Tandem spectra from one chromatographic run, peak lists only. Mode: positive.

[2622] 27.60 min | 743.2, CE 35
<pre>
303.1(100.0),
452.0(48.0),
451.0(29.7),
465.1(20.1),
590.0(19.0),
572.1(18.3),
597.0(17.3),
611.0(16.6),
453.1(12.6),
289.1(9.5),
434.1(9.3),
573.1(8.4),
591.1(8.0),
342.1(7.6),
723.9(7.2),
571.3(7.1),
589.3(7.1),
693.4(7.0)
</pre>

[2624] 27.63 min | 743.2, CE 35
<pre>
303.1(100.0),
452.0(22.5),
465.0(17.9),
610.9(16.8),
451.1(15.4),
597.0(15.3),
572.1(11.7),
590.0(10.9),
453.1(8.8),
693.6(7.4),
449.0(5.7),
573.2(5.5),
289.1(4.9),
434.1(4.6),
607.3(4.5),
724.0(3.9),
725.1(3.7),
655.7(3.7)
</pre>

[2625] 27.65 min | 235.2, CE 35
<pre>
86.1(100.0)
</pre>

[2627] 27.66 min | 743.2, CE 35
<pre>
303.1(100.0),
597.0(17.0),
465.0(16.5),
611.0(16.5),
452.1(15.0),
451.1(11.4),
590.1(8.9),
693.6(8.4),
572.2(8.3),
448.9(6.2),
655.8(5.8),
453.1(5.6),
289.2(4.8),
607.3(4.3),
724.0(3.5),
573.1(3.4),
725.2(3.3),
341.0(3.0)
</pre>

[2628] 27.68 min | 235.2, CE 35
<pre>
86.1(100.0)
</pre>

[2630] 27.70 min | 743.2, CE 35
<pre>
303.1(100.0),
465.1(17.5),
611.0(16.5),
597.2(9.8),
693.6(9.5),
452.1(7.6),
607.3(5.8),
453.1(5.5),
596.6(4.9),
451.0(4.8),
449.2(4.6),
591.0(4.3),
573.3(3.7),
666.6(3.6),
725.2(3.5),
572.3(3.3)
</pre>

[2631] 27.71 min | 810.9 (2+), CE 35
<pre>
736.3(100.0),
737.0(76.5),
679.8(49.1),
680.5(41.6),
788.2(32.4),
1164.5(26.4),
666.1(20.5),
1165.5(15.2),
722.4(14.4),
1065.5(13.9),
793.6(13.0),
1221.5(10.3),
723.1(10.1),
727.8(8.3),
1222.6(7.7),
792.8(7.4),
1066.5(6.8),
994.5(6.7)
</pre>

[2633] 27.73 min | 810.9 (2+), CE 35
<pre>
736.6(100.0),
679.8(28.3),
680.5(26.6),
788.1(17.0),
1164.5(16.8),
666.1(14.4),
722.6(13.7),
1165.5(9.4),
737.4(8.0),
1065.4(7.7),
793.3(7.5),
1221.6(7.3),
727.7(5.1),
994.4(4.6),
794.1(4.4),
1222.6(4.0),
1066.5(3.4)
</pre>

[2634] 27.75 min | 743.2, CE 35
<pre>
303.2(100.0),
693.5(27.5),
611.0(19.5),
656.0(19.1),
597.0(18.6),
465.1(17.0),
666.7(15.8),
607.3(10.9),
591.2(8.2),
725.1(6.7),
453.1(5.6),
597.9(5.4),
680.1(4.7),
449.0(4.6),
452.1(4.2),
451.3(3.9),
728.1(3.7),
608.3(3.6)
</pre>

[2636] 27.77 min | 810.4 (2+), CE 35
<pre>
736.6(100.0),
679.8(34.0),
680.5(24.4),
788.1(18.0),
1164.6(16.4),
722.7(14.5),
666.1(13.9),
1165.5(9.4),
793.2(8.8),
1065.5(8.1),
1221.6(7.2),
737.6(7.2),
1222.6(4.4),
801.8(4.2),
994.4(4.0),
727.6(4.0),
1066.5(3.7)
</pre>

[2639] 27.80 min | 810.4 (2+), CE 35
<pre>
736.6(100.0),
679.8(33.4),
680.5(27.7),
1164.5(18.4),
666.1(14.6),
787.9(10.7),
788.6(9.8),
1165.5(9.4),
737.5(8.7),
722.4(8.6),
1065.5(8.4),
723.0(7.8),
1221.6(7.3),
793.6(7.0),
727.7(5.8),
994.5(5.1),
1222.6(4.8),
801.7(4.1)
</pre>

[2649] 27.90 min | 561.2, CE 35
<pre>
543.2(100.0),
381.2(44.4),
399.1(26.6),
203.0(20.4),
365.2(9.7),
201.1(8.8),
363.1(8.4),
185.1(6.2),
544.3(5.5),
546.2(5.1),
351.2(4.7),
202.1(4.5),
377.3(4.1),
409.1(3.3)
</pre>

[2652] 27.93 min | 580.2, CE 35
<pre>
410.1(100.0),
409.2(78.2),
428.1(75.1),
427.1(66.0),
454.2(54.0),
562.2(46.9),
436.1(40.0),
453.1(38.0),
291.1(31.0),
301.1(30.3),
435.1(28.1),
292.1(20.6),
289.1(19.4),
561.2(19.0),
412.1(18.7),
247.0(18.3),
302.1(15.5),
411.1(13.8)
</pre>

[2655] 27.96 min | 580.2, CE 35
<pre>
410.1(100.0),
409.1(87.9),
428.0(83.1),
427.0(67.9),
454.2(56.0),
562.1(51.5),
453.0(42.9),
436.2(40.8),
435.1(34.4),
291.1(33.8),
301.1(32.0),
292.1(26.1),
247.1(25.7),
289.1(18.4),
302.1(18.3),
287.1(17.5),
412.1(16.8),
561.1(16.8)
</pre>

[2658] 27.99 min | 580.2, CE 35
<pre>
410.1(100.0),
428.1(71.2),
409.1(49.9),
562.2(49.6),
454.2(44.5),
436.2(42.1),
427.1(41.7),
292.2(29.2),
291.1(24.6),
301.1(24.3),
412.2(20.9),
302.2(19.8),
453.3(19.3),
247.1(17.7),
289.1(17.1),
440.1(15.0),
435.1(14.9),
411.2(13.5)
</pre>

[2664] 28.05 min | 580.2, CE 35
<pre>
409.1(100.0),
410.1(87.8),
427.1(86.0),
428.1(57.6),
453.1(49.6),
562.1(41.2),
454.1(38.3),
436.1(35.4),
291.2(34.7),
435.1(34.0),
301.1(31.6),
247.1(27.5),
561.1(25.0),
289.1(19.2),
292.1(18.9),
411.2(18.1),
412.2(16.6),
287.1(16.0)
</pre>

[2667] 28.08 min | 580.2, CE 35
<pre>
410.1(100.0),
409.1(100.0),
427.1(84.0),
428.1(76.1),
454.2(50.9),
562.1(47.5),
453.1(44.6),
291.1(40.7),
436.1(37.1),
301.1(34.8),
435.2(34.2),
247.2(25.8),
302.1(24.2),
292.2(22.6),
289.1(22.5),
411.2(21.0),
561.1(20.8),
412.2(16.5)
</pre>

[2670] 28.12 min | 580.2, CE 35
<pre>
410.1(100.0),
409.1(91.7),
427.1(72.2),
428.1(72.1),
454.1(51.4),
562.1(47.3),
453.0(47.0),
436.2(39.3),
291.1(33.9),
435.1(32.5),
301.1(29.2),
247.1(23.3),
292.1(20.8),
561.2(20.8),
412.1(19.8),
302.1(19.7),
289.1(18.6),
411.1(17.7)
</pre>

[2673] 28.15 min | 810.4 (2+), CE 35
<pre>
736.4(100.0),
737.0(73.4),
679.8(50.0),
680.5(43.8),
788.1(30.5),
1164.5(27.5),
666.1(22.3),
722.6(21.7),
1165.5(15.4),
793.2(15.0),
1221.6(12.7),
1065.5(11.4),
727.7(8.2),
1222.6(8.1),
794.0(6.1),
994.5(5.6),
1066.5(5.0),
801.4(4.3)
</pre>

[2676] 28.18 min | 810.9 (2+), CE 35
<pre>
736.6(100.0),
680.1(53.7),
788.1(17.6),
1164.5(17.3),
666.1(14.8),
722.6(13.3),
1165.6(9.0),
793.2(8.3),
1065.5(7.4),
737.5(6.8),
1221.6(6.8),
727.7(5.4),
994.4(4.2),
801.7(4.1),
681.0(3.9),
1222.6(3.6),
1066.5(3.2)
</pre>

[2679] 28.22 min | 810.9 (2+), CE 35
<pre>
736.6(100.0),
680.1(52.8),
788.1(19.8),
1164.5(19.1),
666.1(14.2),
722.6(13.1),
1165.5(10.2),
1065.5(9.7),
793.1(9.2),
737.5(8.1),
1221.6(6.5),
727.8(6.0),
681.0(4.2),
1222.6(4.1),
801.7(3.8),
994.5(3.8),
1066.5(3.6),
794.0(3.5)
</pre>

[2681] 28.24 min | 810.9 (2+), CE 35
<pre>
736.4(100.0),
737.0(71.2),
679.9(50.3),
680.5(39.2),
788.1(25.8),
1164.5(25.0),
665.9(15.0),
723.0(14.8),
1165.6(14.8),
722.4(13.5),
1221.6(12.5),
1065.5(11.9),
793.2(10.5),
666.5(8.6),
727.8(7.7),
994.4(6.6),
1222.6(6.2),
794.0(6.0)
</pre>

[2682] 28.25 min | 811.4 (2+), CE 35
<pre>
736.7(100.0),
680.5(44.0),
737.5(27.5),
679.9(20.7),
788.2(19.0),
1165.6(16.3),
722.8(14.0),
666.2(13.5),
1164.5(13.0),
793.7(9.6),
1066.5(6.2),
1222.6(6.2),
1065.5(6.1),
1221.6(5.9),
801.8(5.9),
789.1(5.0),
727.7(4.8),
723.5(4.4)
</pre>

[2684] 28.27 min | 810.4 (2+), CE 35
<pre>
736.4(100.0),
737.0(75.0),
679.8(47.7),
680.5(44.4),
1164.5(29.4),
788.1(28.7),
722.6(23.7),
1165.6(16.6),
665.9(16.1),
1221.5(13.8),
666.5(11.5),
793.6(10.7),
1065.5(10.4),
1222.6(7.8),
994.5(7.1),
1066.5(6.5),
792.9(5.7),
801.8(5.4)
</pre>

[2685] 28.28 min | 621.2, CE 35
<pre>
603.1(100.0),
483.2(30.9),
585.1(26.0),
555.2(13.4),
501.1(11.5),
537.1(7.9),
567.1(6.9),
525.2(5.6),
549.2(4.4)
</pre>

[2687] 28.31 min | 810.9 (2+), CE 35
<pre>
736.6(100.0),
680.1(50.4),
788.1(20.5),
1164.5(17.9),
722.6(15.3),
666.1(11.1),
1165.5(9.9),
793.6(8.6),
737.5(8.3),
1221.6(7.7),
1065.5(6.4),
727.7(5.2),
680.9(4.9),
1066.6(4.5),
994.5(4.0),
792.8(3.6),
1222.6(3.5),
801.7(3.2)
</pre>

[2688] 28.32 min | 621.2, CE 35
<pre>
603.1(100.0),
483.1(29.4),
585.1(23.4),
555.2(13.5),
501.1(9.4),
537.1(8.9),
567.2(6.0),
525.2(5.8),
549.1(3.8),
507.2(3.1)
</pre>

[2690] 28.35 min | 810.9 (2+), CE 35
<pre>
736.4(100.0),
737.0(73.2),
679.8(48.7),
680.4(38.6),
788.1(29.4),
1164.6(23.0),
666.1(21.4),
1165.6(13.8),
723.1(12.2),
793.6(12.2),
1065.5(11.9),
722.4(11.4),
1221.6(10.9),
727.7(7.9),
1066.5(6.9),
1222.6(6.3),
994.5(5.3),
801.7(5.1)
</pre>

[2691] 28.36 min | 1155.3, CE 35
<pre>
1123.2(100.0),
992.5(83.7),
938.8(72.7),
866.9(62.7),
1055.5(59.2),
1137.3(57.8),
1007.9(57.5),
1057.5(50.4),
519.2(49.5),
947.2(47.8),
740.3(46.6),
1002.9(41.9),
690.2(34.9),
563.4(34.0),
960.4(32.6),
997.1(28.6),
1015.1(28.2),
894.7(27.8)
</pre>

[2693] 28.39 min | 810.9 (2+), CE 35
<pre>
736.6(100.0),
680.1(55.1),
788.1(19.2),
1164.5(18.5),
666.1(14.6),
722.6(13.5),
1165.6(9.3),
737.4(8.3),
1065.5(8.2),
793.1(8.1),
1221.5(7.5),
727.7(5.2),
994.4(4.9),
1222.6(4.6),
801.7(3.6),
1066.5(3.4)
</pre>

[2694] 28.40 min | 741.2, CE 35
<pre>
451.0(100.0),
589.0(37.2),
341.1(35.8),
433.1(24.0),
571.2(20.7),
313.2(16.7),
723.2(15.2),
409.2(11.7),
289.2(10.5),
301.1(6.7),
722.6(5.9),
411.1(4.7),
601.1(4.4),
583.1(4.2),
453.0(3.6),
247.2(3.3),
435.1(3.1)
</pre>

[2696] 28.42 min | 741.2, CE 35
<pre>
451.0(100.0),
341.1(34.9),
589.0(31.8),
571.1(21.1),
313.2(17.7),
433.1(17.3),
723.2(16.2),
289.1(10.5),
409.2(9.9),
411.3(5.5),
301.1(4.9),
722.4(4.6),
453.1(4.4),
583.2(4.1),
435.1(3.3),
311.2(3.3),
601.1(3.0)
</pre>

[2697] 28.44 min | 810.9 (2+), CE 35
<pre>
736.4(100.0),
680.1(79.8),
737.0(70.5),
1164.5(26.8),
722.6(21.4),
787.9(16.9),
1165.6(14.7),
788.6(14.3),
793.6(12.5),
665.9(12.2),
666.5(12.1),
1065.5(12.1),
1221.5(10.3),
727.7(7.5),
994.5(6.9),
1222.6(6.8),
681.0(6.3),
1066.5(6.0)
</pre>

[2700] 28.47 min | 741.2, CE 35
<pre>
451.0(100.0),
341.1(36.3),
589.0(30.4),
571.1(21.9),
433.1(19.4),
313.1(15.9),
723.2(12.9),
409.2(11.4),
289.1(10.8),
301.2(5.9),
722.5(5.5),
411.1(4.0),
453.1(3.9),
311.1(3.7),
601.1(3.6),
435.2(3.3)
</pre>

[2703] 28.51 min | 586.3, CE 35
<pre>
568.4(100.0),
571.6(36.6),
558.5(32.0),
550.1(30.4),
570.2(25.7),
508.1(23.7),
567.5(21.7),
388.0(21.0),
378.2(20.7),
543.3(20.4),
492.7(20.0),
509.8(20.0),
441.4(17.4),
483.9(16.8),
457.3(16.4),
455.2(16.2),
562.3(16.1),
448.3(16.0)
</pre>

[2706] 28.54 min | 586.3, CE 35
<pre>
568.1(100.0),
429.1(38.7),
471.7(31.9),
576.2(30.3),
496.2(29.9),
507.1(29.0),
506.5(29.0),
505.4(26.7),
510.7(25.6),
542.4(23.8),
481.5(23.7),
488.4(23.0),
445.9(22.8),
564.0(22.8),
570.6(21.6),
541.8(19.7),
572.8(18.9),
516.2(17.7)
</pre>

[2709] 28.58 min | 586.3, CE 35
<pre>
568.3(100.0),
507.6(58.4),
526.3(46.2),
510.0(35.2),
537.2(33.5),
576.7(26.6),
438.4(24.1),
571.2(16.5),
549.3(16.3),
567.6(16.1),
453.2(15.7),
542.4(15.7),
424.5(15.6),
371.0(15.4),
325.5(14.1),
544.2(13.5),
501.3(13.5),
406.3(13.4)
</pre>

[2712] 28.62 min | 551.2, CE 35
<pre>
351.2(100.0),
303.1(85.5),
453.1(75.7),
505.3(72.1),
369.2(58.5),
507.1(54.8),
533.1(48.3),
492.1(38.8),
469.4(38.3),
385.1(33.3),
480.8(33.0),
523.4(30.1),
504.7(29.5),
389.1(23.9),
335.5(23.7),
465.1(21.1),
538.8(20.4),
372.7(19.2)
</pre>

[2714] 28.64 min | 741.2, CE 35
<pre>
451.1(100.0),
341.1(34.8),
589.0(29.1),
571.2(22.9),
433.2(20.4),
723.1(18.3),
313.2(17.4),
409.2(12.3),
289.1(10.0),
301.2(5.2),
411.2(3.8),
435.2(3.7),
453.1(3.6),
583.2(3.2),
601.0(3.2),
323.1(3.0)
</pre>

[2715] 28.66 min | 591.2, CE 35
<pre>
429.2(100.0),
561.2(53.4),
351.2(33.1),
560.2(19.6),
363.1(18.3),
381.1(15.8),
365.2(14.6),
337.2(10.3),
543.1(8.6),
338.2(8.5),
573.2(7.1),
232.1(5.5),
399.3(4.5),
529.2(4.0),
559.4(3.8),
219.0(3.6),
547.1(3.4),
397.1(3.2)
</pre>

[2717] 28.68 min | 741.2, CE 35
<pre>
451.0(100.0),
341.0(34.8),
589.1(33.2),
571.2(21.3),
433.2(18.2),
313.1(16.6),
723.2(16.5),
409.1(10.6),
289.1(9.8),
301.1(5.7),
411.2(4.4),
311.1(3.6),
453.1(3.6),
722.5(3.4),
601.2(3.3),
583.2(3.3),
665.1(3.2)
</pre>

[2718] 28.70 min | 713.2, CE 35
<pre>
303.1(100.0),
465.2(44.9),
551.0(30.6),
695.2(8.1),
447.1(7.2),
345.1(7.1),
533.2(4.3),
631.3(4.3)
</pre>

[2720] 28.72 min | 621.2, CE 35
<pre>
459.2(100.0),
591.2(27.4),
381.1(25.2),
395.2(13.6),
393.2(9.8),
411.2(9.3),
590.1(7.1),
367.2(5.4),
429.3(4.9),
205.1(3.9),
232.2(3.1)
</pre>

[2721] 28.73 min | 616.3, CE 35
<pre>
598.3(100.0),
556.2(99.2),
454.1(62.7),
535.5(61.7),
528.6(56.4),
599.3(50.7),
534.7(45.0),
602.2(40.4),
449.9(37.8),
545.7(33.6),
525.8(32.6),
381.2(30.3),
247.2(27.7),
304.3(27.4),
463.0(27.2),
538.4(25.5),
572.6(25.0),
570.1(21.8)
</pre>

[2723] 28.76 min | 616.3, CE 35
<pre>
454.3(100.0),
598.2(74.0),
534.7(60.4),
572.2(43.8),
525.9(41.7),
453.3(39.8),
556.3(37.1),
569.6(36.6),
494.4(30.5),
408.2(30.2),
409.3(23.2),
516.6(22.7),
580.3(22.2),
544.3(20.6),
519.9(20.6),
248.1(20.2),
529.5(19.9),
455.5(19.4)
</pre>

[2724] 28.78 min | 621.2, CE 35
<pre>
459.2(100.0),
591.2(27.7),
381.1(27.5),
395.2(13.2),
411.2(10.0),
393.1(8.4),
590.1(6.7),
429.2(6.0),
367.1(4.5),
205.1(3.8),
368.1(3.2)
</pre>

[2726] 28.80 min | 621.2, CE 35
<pre>
459.2(100.0),
591.2(26.4),
381.2(24.7),
395.2(13.0),
411.2(11.5),
393.2(8.2),
590.2(6.2),
429.2(5.7),
367.1(5.2),
205.0(3.7),
368.1(3.6),
603.3(3.2),
232.1(3.1)
</pre>

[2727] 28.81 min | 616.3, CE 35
<pre>
454.2(100.0),
598.3(79.2),
588.6(62.2),
556.2(62.1),
545.9(52.6),
572.4(47.1),
446.8(33.7),
570.0(33.5),
455.4(33.1),
464.8(32.4),
586.1(32.4),
453.2(30.6),
567.9(29.7),
447.4(29.6),
328.0(27.9),
519.9(27.4),
480.0(27.2),
436.3(24.1)
</pre>

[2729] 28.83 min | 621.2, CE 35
<pre>
459.2(100.0),
591.2(26.6),
381.2(26.0),
395.1(12.1),
411.2(11.1),
393.2(9.6),
590.1(6.5),
429.2(6.4),
367.2(5.0),
205.2(4.2),
368.2(3.3),
232.2(3.0)
</pre>

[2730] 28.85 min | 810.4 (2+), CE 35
<pre>
736.4(100.0),
680.1(85.7),
737.0(75.3),
788.1(30.4),
1164.5(29.2),
722.6(24.2),
666.1(20.8),
1165.5(15.6),
1065.4(12.9),
1221.6(12.1),
793.5(11.9),
727.7(8.7),
681.0(7.3),
994.5(6.3),
1222.6(6.2),
1066.5(6.1),
801.7(5.9),
792.8(4.6)
</pre>

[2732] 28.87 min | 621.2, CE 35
<pre>
459.2(100.0),
591.2(28.3),
381.2(24.6),
395.2(12.8),
411.2(10.7),
393.2(9.9),
590.1(8.4),
429.2(6.4),
367.2(5.0),
205.0(3.7),
368.2(3.2)
</pre>

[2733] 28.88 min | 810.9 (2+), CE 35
<pre>
736.6(100.0),
680.1(54.1),
1164.5(17.4),
666.1(14.6),
722.6(13.8),
787.9(9.8),
1165.5(9.0),
788.5(8.2),
1065.5(7.5),
793.2(7.1),
1221.6(7.0),
737.5(5.2),
727.7(4.4),
994.4(4.1),
1222.6(3.9),
801.6(3.6),
680.9(3.2),
1066.5(3.2)
</pre>

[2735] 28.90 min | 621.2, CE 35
<pre>
459.2(100.0),
591.2(26.4),
381.1(23.3),
395.1(13.6),
411.1(9.7),
393.2(9.1),
429.2(6.2),
590.1(6.0),
367.1(5.9),
205.1(3.9),
368.2(3.3),
603.2(3.3),
232.0(3.2)
</pre>

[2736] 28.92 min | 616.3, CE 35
<pre>
598.3(100.0),
454.2(83.3),
556.3(42.6),
525.9(41.0),
447.1(40.1),
554.4(34.4),
599.1(33.5),
534.9(31.5),
546.6(30.0),
570.1(29.6),
453.4(29.0),
492.0(28.0),
470.9(25.6),
490.6(25.1),
397.9(24.0),
509.4(23.8),
566.7(22.8),
495.1(22.0)
</pre>

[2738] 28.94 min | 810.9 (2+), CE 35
<pre>
736.4(100.0),
680.0(90.7),
737.0(77.7),
1164.6(28.4),
722.7(26.7),
666.1(22.1),
787.9(18.3),
788.6(16.6),
1165.6(15.6),
1065.5(14.6),
1221.6(13.0),
793.6(12.9),
1222.6(8.8),
681.0(8.1),
1066.5(7.6),
994.4(7.5),
727.7(7.4),
792.8(4.2)
</pre>

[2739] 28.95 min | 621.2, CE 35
<pre>
459.2(100.0),
591.2(30.2),
381.1(24.0),
395.2(11.9),
411.2(9.5),
393.2(9.1),
590.1(6.4),
429.2(6.0),
367.1(5.9),
205.1(5.1),
603.2(3.9),
368.1(3.5)
</pre>

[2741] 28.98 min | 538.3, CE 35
<pre>
209.2(100.0),
319.3(90.2),
510.4(83.0),
494.3(70.6),
520.4(68.4),
304.5(65.9),
502.6(62.9),
493.4(58.0),
481.3(57.8),
508.3(49.2),
407.2(49.1),
227.2(42.8),
464.8(41.6),
490.2(39.2),
523.9(38.8),
457.1(37.2),
395.0(32.1),
461.8(31.9)
</pre>

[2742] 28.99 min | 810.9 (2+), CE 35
<pre>
736.3(100.0),
737.0(94.0),
679.8(58.4),
680.4(49.2),
788.1(37.4),
1164.5(35.8),
665.9(17.7),
793.2(17.0),
1165.6(17.0),
722.4(15.7),
1221.6(15.4),
723.0(13.8),
666.5(13.4),
1065.5(13.4),
1222.6(9.2),
728.1(7.2),
994.4(6.8),
1066.5(6.1)
</pre>

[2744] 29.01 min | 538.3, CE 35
<pre>
520.3(100.0),
528.8(87.0),
209.2(83.7),
457.3(58.0),
521.1(54.0),
376.2(46.0),
479.1(38.8),
478.3(36.2),
510.4(35.5),
459.1(34.1),
461.9(33.6),
502.4(30.5),
481.2(29.2),
492.2(26.2),
470.3(24.8),
494.3(24.0),
347.1(23.4),
526.5(22.6)
</pre>

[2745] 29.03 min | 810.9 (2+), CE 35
<pre>
736.6(100.0),
679.8(28.4),
680.4(27.2),
788.1(19.2),
1164.5(16.7),
722.6(14.1),
665.9(10.7),
1165.5(9.6),
1065.5(8.4),
793.2(7.8),
737.5(7.5),
666.6(6.9),
1221.5(6.0),
994.4(4.3),
794.1(3.9),
1222.6(3.7),
1066.5(3.5),
727.7(3.4)
</pre>

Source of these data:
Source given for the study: Eucommia ulmoides
Acquired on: LTQ-FT (Thermo Fisher Scientific)
Sample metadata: organism: Eucommia ulmoides; tissue: leaf; isolate: KDRI2022_SE33_EU0001
Study: Eucommia ulmoides leaf metabolite analysis
Repository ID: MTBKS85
